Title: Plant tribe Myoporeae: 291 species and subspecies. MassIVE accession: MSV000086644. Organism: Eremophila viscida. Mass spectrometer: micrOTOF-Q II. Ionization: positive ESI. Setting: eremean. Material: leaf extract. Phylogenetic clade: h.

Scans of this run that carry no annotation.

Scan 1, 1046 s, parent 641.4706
M/Z | rel_int
:--- | :---
109.0994 | 11
179.1065 | 45
191.1061 | 11
193.1222 | 27
201.1626 | 16
207.1382 | 11
219.1363 | 21
233.1526 | 11
247.1683 | 23
257.2263 | 92
258.2284 | 18
285.2229 | 36
303.2313 | 100
304.2349 | 24

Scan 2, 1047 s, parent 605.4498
M/Z | rel_int
:--- | :---
149.0589 | 22
179.1052 | 47
191.1066 | 16
193.1208 | 35
201.1660 | 35
207.1360 | 19
219.1402 | 20
233.1524 | 14
247.1716 | 25
257.2250 | 100
258.2306 | 21
285.2215 | 57
303.2308 | 54
304.2379 | 12

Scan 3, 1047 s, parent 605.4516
M/Z | rel_int
:--- | :---
123.1176 | 27
149.0591 | 21
179.1066 | 46
191.1049 | 24
193.1219 | 52
201.1622 | 44
205.1203 | 22
207.1353 | 20
219.1380 | 30
247.1692 | 36
257.2271 | 100
258.2316 | 29
285.2191 | 73
303.2323 | 81

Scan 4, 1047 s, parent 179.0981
M/Z | rel_int
:--- | :---
67.0555 | 11
77.0402 | 16
78.0427 | 7
79.0540 | 26
91.0537 | 61
93.0689 | 16
105.0691 | 100
106.0753 | 13
107.0863 | 10
129.0603 | 5
131.0862 | 9
133.1004 | 65
134.1089 | 6
161.0968 | 7

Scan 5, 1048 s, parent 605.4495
M/Z | rel_int
:--- | :---
149.0608 | 21
179.1058 | 32
191.1084 | 19
193.1232 | 34
201.1637 | 38
207.1399 | 15
219.1399 | 20
229.1645 | 16
247.1667 | 33
257.2255 | 100
258.2260 | 23
285.2210 | 63
303.2303 | 59
304.2329 | 17

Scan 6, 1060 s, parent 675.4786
M/Z | rel_int
:--- | :---
255.2108 | 19
257.2268 | 15
273.2218 | 29
274.2184 | 17
275.2382 | 18
285.2585 | 11
301.2168 | 30
302.2206 | 14
303.2291 | 37
319.2433 | 22
603.4571 | 10
621.4493 | 100
622.4465 | 62
623.4586 | 15

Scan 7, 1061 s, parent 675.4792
M/Z | rel_int
:--- | :---
255.2113 | 12
273.2226 | 33
274.2172 | 16
275.2315 | 13
285.2188 | 13
301.2137 | 48
302.2155 | 13
303.2313 | 30
304.2299 | 10
319.2339 | 16
603.4385 | 14
621.4503 | 100
622.4547 | 40
623.4556 | 10

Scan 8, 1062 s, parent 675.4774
M/Z | rel_int
:--- | :---
255.2088 | 14
257.2265 | 9
273.2212 | 26
275.2334 | 13
285.2188 | 8
301.2152 | 47
302.2209 | 11
303.2334 | 39
319.2228 | 8
321.2415 | 8
603.4250 | 13
621.4489 | 100
622.4520 | 59
623.4595 | 12

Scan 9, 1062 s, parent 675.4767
M/Z | rel_int
:--- | :---
145.1006 | 6
255.2107 | 13
273.2226 | 28
274.2242 | 6
275.2336 | 13
301.2140 | 50
302.2211 | 10
303.2312 | 24
319.2260 | 11
321.2433 | 8
603.4507 | 10
621.4482 | 100
622.4544 | 55
623.4545 | 10

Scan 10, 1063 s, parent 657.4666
M/Z | rel_int
:--- | :---
145.0996 | 16
255.2120 | 17
257.2223 | 14
273.2206 | 34
274.2217 | 13
275.2356 | 20
285.2220 | 11
301.2158 | 42
303.2322 | 32
319.2217 | 19
603.4326 | 16
621.4504 | 100
622.4528 | 43
657.4739 | 48

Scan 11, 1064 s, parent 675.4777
M/Z | rel_int
:--- | :---
255.2108 | 17
257.2238 | 8
273.2204 | 20
274.2250 | 6
275.2378 | 13
301.2173 | 32
302.2195 | 8
303.2304 | 20
304.2324 | 6
319.2244 | 10
603.4396 | 8
621.4497 | 100
622.4539 | 46
623.4520 | 13

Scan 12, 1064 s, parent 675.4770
M/Z | rel_int
:--- | :---
255.2097 | 11
257.2271 | 6
273.2212 | 22
275.2367 | 9
285.2217 | 5
301.2155 | 35
302.2165 | 7
303.2310 | 21
319.2259 | 9
603.4395 | 9
621.4492 | 100
622.4543 | 43
623.4520 | 8
639.4636 | 4

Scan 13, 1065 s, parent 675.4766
M/Z | rel_int
:--- | :---
255.2110 | 13
273.2215 | 24
274.2263 | 6
275.2375 | 13
285.2206 | 6
301.2163 | 35
302.2215 | 8
303.2296 | 23
304.2321 | 6
319.2283 | 12
603.4381 | 10
621.4517 | 100
622.4538 | 48
623.4564 | 8

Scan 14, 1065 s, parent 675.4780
M/Z | rel_int
:--- | :---
145.1015 | 5
255.2102 | 15
257.2242 | 7
273.2202 | 28
275.2396 | 9
285.2187 | 5
301.2164 | 38
302.2204 | 8
303.2313 | 19
319.2236 | 12
603.4459 | 9
621.4502 | 100
622.4534 | 45
623.4566 | 7

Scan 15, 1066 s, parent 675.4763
M/Z | rel_int
:--- | :---
255.2099 | 16
273.2224 | 29
274.2257 | 6
275.2358 | 11
301.2157 | 31
302.2188 | 8
303.2310 | 21
304.2357 | 6
319.2256 | 10
603.4404 | 10
604.4469 | 6
621.4500 | 100
622.4539 | 48
623.4634 | 8

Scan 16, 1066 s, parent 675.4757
M/Z | rel_int
:--- | :---
255.2110 | 16
257.2237 | 7
273.2203 | 29
275.2363 | 11
285.2207 | 6
301.2155 | 36
302.2186 | 8
303.2294 | 23
304.2326 | 7
319.2286 | 11
603.4374 | 11
621.4506 | 100
622.4523 | 50
623.4550 | 10

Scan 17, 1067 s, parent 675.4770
M/Z | rel_int
:--- | :---
255.2094 | 14
257.2245 | 6
273.2209 | 26
274.2208 | 5
275.2343 | 10
301.2170 | 32
302.2208 | 6
303.2310 | 20
319.2265 | 11
603.4365 | 11
604.4498 | 5
621.4488 | 100
622.4547 | 45
623.4647 | 8

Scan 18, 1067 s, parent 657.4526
M/Z | rel_int
:--- | :---
109.1001 | 14
145.0970 | 14
255.2135 | 16
257.2205 | 21
273.2193 | 33
274.2248 | 10
275.2410 | 19
301.2161 | 46
302.2130 | 13
303.2300 | 43
304.2308 | 10
621.4517 | 100
622.4591 | 41
623.4504 | 18

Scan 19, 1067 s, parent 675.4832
M/Z | rel_int
:--- | :---
145.1015 | 6
255.2084 | 18
257.2241 | 6
273.2216 | 22
275.2375 | 9
301.2169 | 35
302.2169 | 9
303.2349 | 20
304.2347 | 7
319.2290 | 9
603.4453 | 10
621.4498 | 100
622.4537 | 48
623.4585 | 10

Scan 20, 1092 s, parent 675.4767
M/Z | rel_int
:--- | :---
255.2102 | 24
257.2201 | 11
273.2192 | 57
274.2239 | 17
275.2380 | 27
276.2425 | 8
285.2244 | 7
301.2160 | 100
302.2203 | 30
303.2309 | 45
304.2342 | 11
319.2251 | 59
320.2254 | 18
321.2493 | 8

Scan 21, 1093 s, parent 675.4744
M/Z | rel_int
:--- | :---
131.0828 | 6
145.1053 | 8
255.2072 | 30
257.2253 | 8
273.2209 | 61
274.2259 | 14
275.2309 | 23
301.2158 | 100
302.2194 | 22
303.2333 | 42
304.2319 | 15
319.2260 | 58
320.2279 | 20
321.2428 | 10

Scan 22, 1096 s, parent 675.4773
M/Z | rel_int
:--- | :---
199.1462 | 8
255.2080 | 21
257.2231 | 16
273.2219 | 62
274.2228 | 15
275.2340 | 31
299.2021 | 7
301.2130 | 100
302.2206 | 22
303.2356 | 42
304.2368 | 13
319.2246 | 60
320.2321 | 9
321.2408 | 18

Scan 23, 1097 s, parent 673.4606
M/Z | rel_int
:--- | :---
145.0979 | 10
255.2097 | 31
273.2237 | 62
275.2358 | 28
299.2008 | 10
301.2112 | 100
302.2157 | 17
303.2325 | 48
304.2350 | 12
315.2015 | 9
317.2077 | 18
319.2292 | 40
321.2358 | 23
619.4292 | 16

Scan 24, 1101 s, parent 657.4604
M/Z | rel_int
:--- | :---
131.0851 | 11
133.0995 | 8
245.1498 | 9
255.2094 | 9
257.2258 | 9
273.2199 | 13
274.2145 | 7
275.2493 | 13
285.2365 | 10
301.2151 | 14
303.2275 | 22
304.2301 | 8
319.2368 | 9
657.4702 | 100

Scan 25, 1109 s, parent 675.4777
M/Z | rel_int
:--- | :---
127.1121 | 9
145.0959 | 9
159.1078 | 12
191.1181 | 8
255.2074 | 25
257.2295 | 8
273.2201 | 49
274.2327 | 7
275.2399 | 21
301.2164 | 100
302.2252 | 13
303.2291 | 43
319.2299 | 50
320.2298 | 13

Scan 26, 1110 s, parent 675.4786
M/Z | rel_int
:--- | :---
161.1338 | 6
255.2088 | 16
257.2297 | 11
273.2200 | 50
274.2253 | 11
275.2331 | 32
301.2198 | 100
302.2211 | 29
303.2295 | 24
304.2337 | 14
317.2083 | 7
319.2240 | 65
320.2381 | 17
321.2431 | 16

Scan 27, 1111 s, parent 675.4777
M/Z | rel_int
:--- | :---
127.1083 | 6
255.2135 | 11
257.2254 | 7
273.2230 | 44
274.2239 | 7
275.2360 | 17
285.2303 | 6
301.2140 | 100
302.2228 | 20
303.2325 | 26
304.2386 | 6
319.2268 | 61
320.2316 | 11
321.2354 | 6

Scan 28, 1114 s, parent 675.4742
M/Z | rel_int
:--- | :---
215.1405 | 7
255.2089 | 23
257.2320 | 7
273.2212 | 62
274.2312 | 20
275.2374 | 19
301.2170 | 100
302.2145 | 32
303.2304 | 30
304.2310 | 8
317.2114 | 10
319.2268 | 61
320.2234 | 17
321.2442 | 9

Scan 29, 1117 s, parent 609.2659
M/Z | rel_int
:--- | :---
135.0746 | 6
187.1396 | 5
291.2576 | 5
303.2292 | 6
419.2818 | 5
609.2715 | 100

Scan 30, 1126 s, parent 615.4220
M/Z | rel_int
:--- | :---
81.0683 | 10
193.1226 | 9
213.1572 | 13
231.1783 | 12
257.2294 | 20
258.2227 | 10
259.1694 | 97
260.1722 | 20
275.2341 | 84
276.2415 | 14
277.1759 | 12
303.2302 | 100
304.2395 | 16
321.2296 | 12

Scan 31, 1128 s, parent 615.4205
M/Z | rel_int
:--- | :---
213.1634 | 8
215.1750 | 7
231.1772 | 19
257.2264 | 20
258.2261 | 6
259.1671 | 82
260.1751 | 9
275.2390 | 66
276.2383 | 19
277.1788 | 13
285.2214 | 17
303.2310 | 100
304.2363 | 16
321.2386 | 12

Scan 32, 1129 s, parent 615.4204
M/Z | rel_int
:--- | :---
213.1626 | 7
215.1748 | 5
231.1762 | 20
232.1786 | 6
257.2252 | 24
259.1678 | 92
260.1714 | 17
275.2369 | 100
276.2401 | 15
277.1829 | 14
285.2223 | 14
303.2311 | 99
304.2343 | 35
321.2449 | 16

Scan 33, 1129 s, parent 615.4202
M/Z | rel_int
:--- | :---
149.0566 | 6
213.1675 | 5
215.1835 | 6
231.1738 | 29
257.2264 | 19
259.1693 | 87
260.1723 | 12
275.2350 | 78
276.2426 | 11
277.1772 | 10
285.2201 | 13
303.2311 | 100
304.2317 | 26
321.2426 | 13

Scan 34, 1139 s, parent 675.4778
M/Z | rel_int
:--- | :---
145.1026 | 9
193.1188 | 16
255.2111 | 31
273.2194 | 72
274.2282 | 13
275.2357 | 17
276.2297 | 13
285.2235 | 16
301.2170 | 100
302.2197 | 26
303.2275 | 38
304.2317 | 13
319.2247 | 40
321.2419 | 17

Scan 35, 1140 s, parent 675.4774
M/Z | rel_int
:--- | :---
145.0994 | 12
193.1164 | 7
255.2062 | 21
257.2273 | 8
273.2204 | 41
274.2215 | 18
275.2333 | 21
301.2134 | 100
302.2135 | 14
303.2306 | 29
304.2359 | 10
319.2238 | 35
320.2327 | 9
321.2413 | 8

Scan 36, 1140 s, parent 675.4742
M/Z | rel_int
:--- | :---
145.1021 | 8
193.1280 | 8
245.1555 | 9
255.2107 | 19
256.2125 | 8
257.2256 | 7
273.2208 | 37
274.2237 | 11
275.2361 | 16
283.2076 | 9
301.2161 | 100
302.2166 | 16
303.2319 | 26
319.2295 | 25

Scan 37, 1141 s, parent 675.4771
M/Z | rel_int
:--- | :---
145.1009 | 14
191.1062 | 12
193.1171 | 24
255.2112 | 41
256.2186 | 13
257.2287 | 19
273.2240 | 58
274.2220 | 22
275.2379 | 23
301.2157 | 100
302.2180 | 44
303.2265 | 45
304.2289 | 20
319.2286 | 48

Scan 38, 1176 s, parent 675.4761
M/Z | rel_int
:--- | :---
245.1427 | 9
255.2076 | 36
257.2279 | 11
273.2201 | 70
274.2222 | 16
275.2371 | 54
276.2421 | 15
301.2157 | 100
302.2200 | 9
303.2310 | 75
304.2376 | 14
319.2260 | 33
320.2311 | 9
321.2446 | 18

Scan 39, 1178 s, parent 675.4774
M/Z | rel_int
:--- | :---
145.0994 | 13
255.2095 | 29
257.2270 | 16
273.2222 | 75
274.2242 | 22
275.2347 | 57
276.2390 | 9
285.2221 | 12
301.2138 | 91
302.2203 | 26
303.2316 | 100
304.2360 | 21
319.2263 | 41
321.2364 | 28

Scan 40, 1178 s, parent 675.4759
M/Z | rel_int
:--- | :---
131.0839 | 12
255.2094 | 44
257.2262 | 15
273.2206 | 69
274.2238 | 17
275.2370 | 63
285.2218 | 11
301.2165 | 100
302.2181 | 20
303.2309 | 98
304.2313 | 21
319.2263 | 40
320.2262 | 14
321.2403 | 23

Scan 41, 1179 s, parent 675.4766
M/Z | rel_int
:--- | :---
255.2105 | 31
257.2267 | 11
273.2203 | 71
274.2261 | 16
275.2359 | 46
276.2429 | 10
285.2198 | 10
301.2155 | 100
302.2193 | 19
303.2318 | 94
304.2355 | 20
319.2246 | 31
320.2267 | 12
321.2419 | 21

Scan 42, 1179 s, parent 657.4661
M/Z | rel_int
:--- | :---
255.2102 | 31
256.2110 | 13
257.2253 | 18
273.2206 | 88
274.2212 | 25
275.2352 | 54
276.2381 | 11
301.2172 | 73
302.2180 | 20
303.2291 | 100
304.2378 | 17
319.2267 | 42
320.2272 | 12
321.2433 | 20

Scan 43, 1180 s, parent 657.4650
M/Z | rel_int
:--- | :---
255.2101 | 23
256.2092 | 11
257.2229 | 22
273.2206 | 67
274.2256 | 16
275.2366 | 50
276.2379 | 16
301.2148 | 68
302.2171 | 18
303.2336 | 100
304.2332 | 15
319.2250 | 39
320.2293 | 12
321.2447 | 18

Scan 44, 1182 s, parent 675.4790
M/Z | rel_int
:--- | :---
131.0843 | 7
255.2105 | 23
257.2252 | 14
273.2211 | 71
274.2240 | 12
275.2355 | 50
276.2389 | 9
285.2216 | 12
301.2140 | 100
302.2178 | 19
303.2309 | 96
304.2349 | 18
319.2254 | 38
321.2415 | 19

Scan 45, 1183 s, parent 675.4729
M/Z | rel_int
:--- | :---
131.0847 | 9
255.2120 | 31
257.2273 | 13
273.2194 | 67
274.2267 | 17
275.2362 | 62
276.2445 | 11
285.2210 | 8
301.2150 | 100
302.2170 | 23
303.2309 | 84
304.2345 | 25
319.2237 | 36
321.2404 | 25

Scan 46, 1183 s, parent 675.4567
M/Z | rel_int
:--- | :---
145.1019 | 10
255.2115 | 29
257.2276 | 15
273.2207 | 72
274.2249 | 14
275.2345 | 53
276.2405 | 11
301.2162 | 91
302.2172 | 21
303.2305 | 100
304.2337 | 19
319.2264 | 30
320.2345 | 9
321.2380 | 23

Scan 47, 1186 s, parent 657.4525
M/Z | rel_int
:--- | :---
199.1459 | 15
255.2057 | 36
257.2235 | 16
258.2253 | 11
273.2225 | 62
275.2352 | 76
276.2402 | 21
285.2148 | 14
301.2161 | 100
302.2221 | 20
303.2314 | 72
304.2351 | 22
319.2232 | 28
321.2355 | 20

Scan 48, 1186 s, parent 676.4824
M/Z | rel_int
:--- | :---
255.2126 | 19
257.2254 | 17
273.2203 | 59
274.2276 | 13
275.2366 | 49
276.2419 | 12
285.2204 | 8
301.2157 | 100
302.2195 | 28
303.2292 | 79
304.2323 | 21
319.2256 | 38
320.2332 | 7
321.2417 | 15

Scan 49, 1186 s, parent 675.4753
M/Z | rel_int
:--- | :---
127.1115 | 9
255.2110 | 28
257.2272 | 17
273.2208 | 67
274.2216 | 14
275.2375 | 51
276.2393 | 15
285.2215 | 9
301.2157 | 100
302.2202 | 24
303.2327 | 85
304.2355 | 20
319.2249 | 40
321.2426 | 28

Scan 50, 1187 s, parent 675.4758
M/Z | rel_int
:--- | :---
145.0999 | 10
255.2110 | 22
257.2272 | 11
273.2206 | 55
274.2254 | 10
275.2382 | 47
276.2364 | 9
301.2160 | 100
302.2159 | 22
303.2300 | 73
304.2350 | 15
319.2260 | 42
320.2306 | 8
321.2397 | 19

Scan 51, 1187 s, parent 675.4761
M/Z | rel_int
:--- | :---
145.0991 | 11
255.2090 | 33
257.2269 | 14
273.2203 | 74
274.2228 | 18
275.2367 | 44
285.2224 | 10
301.2156 | 100
302.2216 | 23
303.2313 | 79
304.2386 | 14
319.2278 | 36
320.2317 | 8
321.2423 | 18

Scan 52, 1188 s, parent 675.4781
M/Z | rel_int
:--- | :---
255.2128 | 27
257.2261 | 14
273.2218 | 58
274.2230 | 15
275.2367 | 49
276.2412 | 7
285.2233 | 8
301.2158 | 100
302.2196 | 20
303.2322 | 80
304.2353 | 21
319.2290 | 39
320.2298 | 8
321.2409 | 21

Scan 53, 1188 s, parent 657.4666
M/Z | rel_int
:--- | :---
131.0880 | 9
145.1001 | 11
255.2100 | 30
257.2260 | 15
273.2190 | 63
274.2224 | 18
275.2368 | 66
285.2183 | 17
301.2161 | 89
302.2155 | 18
303.2310 | 100
304.2339 | 20
319.2285 | 31
321.2365 | 16

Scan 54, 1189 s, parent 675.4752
M/Z | rel_int
:--- | :---
255.2102 | 30
257.2257 | 14
273.2205 | 70
274.2258 | 15
275.2366 | 45
276.2396 | 13
285.2197 | 12
301.2155 | 100
302.2203 | 23
303.2317 | 81
304.2374 | 20
319.2270 | 36
320.2277 | 9
321.2385 | 23

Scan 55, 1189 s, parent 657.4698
M/Z | rel_int
:--- | :---
131.0875 | 12
145.0992 | 12
255.2097 | 31
257.2291 | 17
273.2206 | 72
275.2371 | 45
276.2397 | 11
285.2188 | 12
301.2158 | 92
302.2192 | 18
303.2303 | 100
304.2311 | 20
319.2248 | 30
321.2405 | 18

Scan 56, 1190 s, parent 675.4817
M/Z | rel_int
:--- | :---
255.2082 | 21
257.2255 | 13
273.2209 | 62
274.2249 | 15
275.2351 | 46
276.2381 | 11
285.2197 | 11
301.2159 | 100
302.2184 | 24
303.2322 | 78
304.2346 | 19
319.2273 | 38
320.2320 | 9
321.2407 | 17

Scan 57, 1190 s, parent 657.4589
M/Z | rel_int
:--- | :---
145.1017 | 11
255.2100 | 20
257.2232 | 16
273.2196 | 73
274.2236 | 16
275.2367 | 62
276.2344 | 9
285.2189 | 14
301.2152 | 100
302.2196 | 21
303.2301 | 83
304.2454 | 22
319.2263 | 26
321.2416 | 12

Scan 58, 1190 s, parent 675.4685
M/Z | rel_int
:--- | :---
255.2096 | 28
257.2231 | 16
273.2208 | 66
274.2248 | 16
275.2365 | 43
276.2369 | 12
285.2176 | 10
301.2154 | 100
302.2186 | 24
303.2296 | 79
304.2349 | 18
319.2263 | 30
320.2298 | 8
321.2396 | 17

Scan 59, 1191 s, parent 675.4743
M/Z | rel_int
:--- | :---
145.1000 | 7
255.2077 | 17
257.2240 | 13
273.2199 | 69
274.2229 | 14
275.2379 | 51
276.2409 | 7
301.2152 | 100
302.2212 | 17
303.2308 | 76
304.2360 | 14
319.2256 | 37
320.2299 | 9
321.2410 | 26

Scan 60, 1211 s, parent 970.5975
M/Z | rel_int
:--- | :---
243.2074 | 8
261.3255 | 5
333.2472 | 11
335.2587 | 18
336.2766 | 6
371.2853 | 6
593.5229 | 6
611.4593 | 100
611.6443 | 8
612.4750 | 36
613.4764 | 6
737.5105 | 5
755.5637 | 7
773.5719 | 5

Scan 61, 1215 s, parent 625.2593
M/Z | rel_int
:--- | :---
163.1495 | 3
267.2225 | 3
287.2520 | 3
335.2476 | 3
415.2328 | 3
516.7842 | 4
538.2566 | 12
538.3133 | 5
565.2527 | 4
565.3209 | 3
566.2564 | 4
607.3992 | 3
608.2497 | 4
625.2621 | 100

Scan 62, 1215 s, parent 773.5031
M/Z | rel_int
:--- | :---
259.2083 | 22
260.2122 | 8
333.2360 | 14
335.2594 | 25
403.2231 | 6
435.3396 | 6
593.4556 | 7
594.5016 | 10
611.4635 | 100
612.4844 | 24
613.4611 | 16
635.4550 | 6
755.5021 | 9
756.5131 | 7

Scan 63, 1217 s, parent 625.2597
M/Z | rel_int
:--- | :---
121.0504 | 1
301.2127 | 1
521.2378 | 1
538.2676 | 6
539.2580 | 1
565.2377 | 4
565.3188 | 2
566.2468 | 5
581.2709 | 2
596.2625 | 2
607.2370 | 2
607.2793 | 3
608.2629 | 2
625.2637 | 100

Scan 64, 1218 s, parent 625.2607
M/Z | rel_int
:--- | :---
149.1276 | 1
348.2183 | 1
521.2360 | 1
523.2719 | 2
538.2543 | 7
539.2526 | 2
565.2442 | 4
566.2492 | 4
567.2233 | 1
581.2820 | 1
607.2513 | 3
608.2650 | 2
608.3476 | 1
625.2651 | 100

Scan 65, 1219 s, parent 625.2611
M/Z | rel_int
:--- | :---
451.2149 | 2
466.2440 | 3
521.2532 | 2
522.2456 | 1
538.2542 | 6
539.2693 | 4
565.2386 | 7
566.2646 | 4
581.2516 | 2
591.4492 | 2
607.2531 | 2
608.2820 | 3
609.2638 | 2
625.2655 | 100

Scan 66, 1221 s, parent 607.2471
M/Z | rel_int
:--- | :---
177.0963 | 8
189.1544 | 6
192.1116 | 7
243.2242 | 5
277.1763 | 6
391.2732 | 6
607.2529 | 100

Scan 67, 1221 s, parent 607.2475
M/Z | rel_int
:--- | :---
243.2107 | 7
271.1902 | 5
326.1439 | 6
547.2803 | 11
589.4069 | 6
607.2521 | 100

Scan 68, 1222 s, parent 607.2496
M/Z | rel_int
:--- | :---
606.1723 | 5
607.2521 | 100
607.4467 | 4

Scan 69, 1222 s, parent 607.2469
M/Z | rel_int
:--- | :---
271.2070 | 4
548.2607 | 7
607.2535 | 100

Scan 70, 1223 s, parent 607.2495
M/Z | rel_int
:--- | :---
135.1200 | 4
255.2286 | 4
289.1770 | 6
547.2341 | 6
607.2527 | 100

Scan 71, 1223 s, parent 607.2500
M/Z | rel_int
:--- | :---
229.1343 | 4
272.2112 | 4
289.1975 | 5
547.2364 | 5
568.7589 | 5
607.2507 | 100

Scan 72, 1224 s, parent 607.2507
M/Z | rel_int
:--- | :---
176.1546 | 3
197.1555 | 4
251.2148 | 3
281.1175 | 3
285.2050 | 3
289.1712 | 5
536.4122 | 3
547.2295 | 9
547.3037 | 3
548.2415 | 4
607.2567 | 100

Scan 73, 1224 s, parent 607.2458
M/Z | rel_int
:--- | :---
519.1973 | 100

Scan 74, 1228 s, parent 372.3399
M/Z | rel_int
:--- | :---
62.0586 | 100
69.0675 | 17
81.0724 | 17
83.0850 | 11
88.0385 | 43
93.0722 | 12
95.0850 | 18
97.0987 | 30
121.1029 | 24
135.1167 | 10
336.3249 | 16
337.3164 | 19
354.3403 | 51
355.3304 | 16

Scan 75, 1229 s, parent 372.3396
M/Z | rel_int
:--- | :---
62.0601 | 100
69.0675 | 15
70.0279 | 18
81.0683 | 10
83.0857 | 19
88.0373 | 32
95.0845 | 21
97.0617 | 9
97.1011 | 25
121.0995 | 14
135.1159 | 8
337.3148 | 23
354.3356 | 47
355.3367 | 16

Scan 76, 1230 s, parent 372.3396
M/Z | rel_int
:--- | :---
62.0593 | 100
69.0692 | 10
70.0281 | 13
81.0689 | 8
83.0851 | 19
88.0386 | 36
95.0854 | 7
97.1009 | 16
121.1006 | 14
135.1156 | 9
336.3275 | 16
337.3121 | 14
354.3367 | 54
355.3375 | 16

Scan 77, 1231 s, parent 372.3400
M/Z | rel_int
:--- | :---
62.0600 | 100
69.0701 | 13
70.0279 | 18
81.0689 | 9
83.0856 | 14
85.1004 | 8
88.0396 | 29
97.0998 | 17
121.1012 | 13
135.1148 | 12
336.3223 | 18
337.3144 | 12
354.3358 | 57
355.3391 | 14

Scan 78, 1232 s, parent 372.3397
M/Z | rel_int
:--- | :---
62.0600 | 100
69.0700 | 13
70.0281 | 16
71.0852 | 8
83.0854 | 18
88.0387 | 38
95.0844 | 11
97.1009 | 19
121.1005 | 11
135.1161 | 9
336.3250 | 17
337.3150 | 13
354.3362 | 53
355.3401 | 16

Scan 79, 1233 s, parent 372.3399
M/Z | rel_int
:--- | :---
62.0598 | 100
69.0692 | 13
70.0287 | 12
81.0699 | 9
83.0846 | 15
88.0384 | 38
95.0853 | 9
97.1006 | 14
121.1002 | 14
135.1153 | 11
336.3262 | 14
337.3140 | 15
354.3337 | 54
355.3400 | 11

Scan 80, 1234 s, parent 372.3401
M/Z | rel_int
:--- | :---
62.0598 | 100
69.0686 | 10
70.0279 | 16
81.0697 | 9
83.0853 | 13
88.0388 | 42
95.0852 | 8
97.1003 | 17
121.1010 | 14
135.1160 | 12
336.3261 | 11
337.3141 | 14
354.3370 | 56
355.3405 | 16

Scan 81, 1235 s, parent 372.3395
M/Z | rel_int
:--- | :---
62.0597 | 100
69.0702 | 10
70.0295 | 11
81.0692 | 10
83.0845 | 22
88.0393 | 34
95.0851 | 10
97.1012 | 14
121.1002 | 14
135.1172 | 14
336.3246 | 16
337.3114 | 12
354.3374 | 51
355.3397 | 12

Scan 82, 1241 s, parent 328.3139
M/Z | rel_int
:--- | :---
62.0598 | 100
69.0702 | 9
71.0844 | 43
81.0668 | 11
83.0878 | 5
85.0997 | 35
95.0854 | 28
97.0985 | 15
109.1036 | 10
111.1161 | 5
123.1149 | 7
310.3101 | 53
311.2993 | 39
312.2912 | 9

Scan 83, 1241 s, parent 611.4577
M/Z | rel_int
:--- | :---
119.0797 | 4
193.1236 | 8
257.2148 | 9
271.1935 | 4
285.2202 | 13
286.2175 | 5
291.2239 | 5
303.2284 | 6
531.2807 | 5
550.2584 | 6
591.2498 | 24
592.2618 | 23
593.2603 | 8
609.2719 | 100

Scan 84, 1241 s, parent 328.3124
M/Z | rel_int
:--- | :---
62.0599 | 100
67.0532 | 6
69.0702 | 5
71.0846 | 39
81.0696 | 8
83.0840 | 8
85.1004 | 21
95.0831 | 16
97.0999 | 7
109.1003 | 8
123.1191 | 4
310.3075 | 16
311.2942 | 25
312.2965 | 7

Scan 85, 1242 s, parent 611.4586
M/Z | rel_int
:--- | :---
109.1128 | 6
163.1490 | 8
257.2315 | 7
285.2236 | 24
286.2295 | 14
531.2228 | 7
532.1960 | 7
532.2424 | 7
560.2388 | 7
575.4555 | 10
591.2612 | 20
592.2559 | 33
593.2820 | 6
609.2646 | 100

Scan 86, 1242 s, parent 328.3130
M/Z | rel_int
:--- | :---
62.0596 | 100
67.0555 | 6
69.0686 | 8
71.0844 | 39
81.0697 | 12
83.0861 | 9
85.1010 | 36
95.0842 | 30
97.1028 | 10
99.1154 | 6
109.1018 | 10
310.3091 | 28
311.2959 | 20
312.2974 | 9

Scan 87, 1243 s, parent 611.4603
M/Z | rel_int
:--- | :---
109.1012 | 16
133.0975 | 12
163.1245 | 12
175.1151 | 12
187.1449 | 12
217.1608 | 16
257.2278 | 20
285.2205 | 90
286.2232 | 25
291.2286 | 15
532.2419 | 12
591.2690 | 21
592.2667 | 37
609.2653 | 100

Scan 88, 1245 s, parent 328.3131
M/Z | rel_int
:--- | :---
62.0601 | 100
67.0552 | 5
69.0718 | 4
71.0845 | 29
81.0713 | 12
83.0842 | 9
85.1006 | 33
95.0853 | 28
97.1004 | 9
99.1160 | 4
109.0997 | 13
310.3097 | 24
311.2964 | 30
312.3028 | 4

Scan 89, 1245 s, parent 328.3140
M/Z | rel_int
:--- | :---
62.0598 | 100
67.0544 | 7
71.0845 | 42
81.0681 | 14
83.0840 | 9
85.1005 | 35
95.0855 | 26
97.1000 | 7
109.0990 | 14
111.1158 | 4
123.1171 | 5
310.3111 | 29
311.2972 | 30
312.2964 | 7

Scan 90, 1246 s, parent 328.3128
M/Z | rel_int
:--- | :---
62.0599 | 100
69.0695 | 5
71.0849 | 35
81.0689 | 10
83.0841 | 8
85.0995 | 32
95.0847 | 19
97.0989 | 10
99.1169 | 5
109.1010 | 9
123.1172 | 5
310.3089 | 30
311.2979 | 22
312.2935 | 5

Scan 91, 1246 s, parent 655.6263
M/Z | rel_int
:--- | :---
328.3198 | 100
329.3257 | 24
330.3298 | 3
581.2309 | 3
637.3010 | 13
638.3070 | 5
